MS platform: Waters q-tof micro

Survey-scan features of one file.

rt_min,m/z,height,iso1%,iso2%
5.39,894.561,1.4e3,-,-
5.39,828.577,4.6e3,-,-
5.39,818.648,2.3e3,-,-
5.39,737.619,2.0e3,-,-
5.39,854.583,1.3e3,-,-
5.39,716.561,3.8e3,-,-
5.40,807.633,6.0e3,72,18
5.40,757.592,4.9e3,-,-
5.40,904.601,4.2e3,-,-
5.40,860.601,1.8e3,-,-
5.40,862.631,1.0e4,-,-
5.40,852.585,8.6e3,59,17
5.40,833.652,7.2e3,-,-
5.40,916.679,2.4e3,-,-
5.40,888.626,1.8e3,-,-
5.40,759.568,1.4e3,-,-
5.40,848.634,7.0e3,75,-
5.40,844.618,6.6e3,-,-
5.40,874.670,3.2e3,44,-
5.40,812.537,2.2e3,-,-
5.40,872.682,2.0e3,-,-
5.40,731.584,1.8e3,-,-
5.40,850.607,1.6e3,48,-
5.40,930.629,1.6e3,-,-
5.41,548.541,7.1e3,35,-
5.41,843.651,2.4e3,-,-
5.41,905.609,2.2e3,43,-
5.41,102.128,1.9e3,-,-
5.41,731.575,1.7e3,-,-
5.41,863.632,5.4e3,51,-
5.41,757.584,4.7e3,-,-
5.41,696.649,3.7e3,37,12
5.41,758.574,3.7e3,-,-
5.41,828.582,3.6e3,-,-
5.41,845.609,2.9e3,-,-
5.41,588.533,2.9e3,-,-
5.41,806.615,1.9e3,-,-
5.41,566.550,1.9e3,-,-
5.42,631.473,1.8e3,-,-
5.42,814.550,1.4e3,-,-
5.42,834.655,3.8e3,26,-
5.42,615.496,2.2e3,34,-
5.42,782.605,9.6e3,43,-
5.42,641.513,5.1e3,50,-
5.42,845.594,2.0e3,-,-
5.42,708.517,2.0e3,56,-
5.42,632.574,1.9e3,-,-
5.43,657.487,4.6e3,47,19
5.43,149.024,3.3e3,-,-
5.43,551.377,3.3e3,27,-
5.43,338.343,2.5e3,26,-
5.43,888.640,2.4e3,61,-
5.43,793.590,1.3e3,-,-
5.43,636.558,7.5e3,50,-
5.43,667.529,2.9e3,34,-
5.43,732.571,2.1e3,-,-
5.43,889.639,1.6e3,-,-
5.43,821.639,1.5e3,-,-
5.43,803.571,1.3e3,-,-
5.43,852.648,4.3e3,61,22
5.43,619.532,3.1e3,49,-
5.43,818.587,2.3e3,-,-
5.43,786.586,2.3e3,-,-
5.43,847.666,1.5e3,-,-
5.43,683.493,1.4e3,-,-
5.44,794.573,7.2e3,46,-
5.44,838.559,2.8e3,45,-
5.44,767.580,2.7e3,-,-
5.44,818.572,2.6e3,56,-
5.44,874.643,2.0e3,-,-
5.44,363.292,1.6e3,-,-
5.44,708.529,1.5e3,-,-
5.44,665.485,1.3e3,-,-
5.44,791.562,5.6e3,-,-
5.44,662.573,5.0e3,41,-
5.44,804.636,3.8e3,39,-
5.44,870.639,3.0e3,48,-
5.44,806.596,2.5e3,-,-
5.44,802.568,2.4e3,-,-
5.44,851.679,2.1e3,-,-
5.44,792.544,2.0e3,25,-
5.44,776.552,6.4e3,66,-
5.44,631.565,3.7e3,44,-
5.44,364.262,1.6e3,-,-
5.45,627.531,2.9e3,38,29
5.45,717.569,1.8e3,64,-
5.45,844.609,1.7e3,-,-
5.45,765.619,1.4e3,-,-
5.45,786.640,1.0e4,-,-
5.45,784.516,1.8e3,-,-
5.45,514.329,1.5e3,-,-
5.45,891.681,1.3e3,-,-
5.45,764.522,5.2e3,-,-
5.45,627.540,2.5e3,-,-
5.45,613.555,2.1e3,-,-
5.45,838.694,2.1e3,-,-
5.45,765.551,2.0e3,-,-
5.46,837.680,3.4e3,-,-
5.46,818.656,2.0e3,-,-
5.47,758.513,8.0e3,39,-
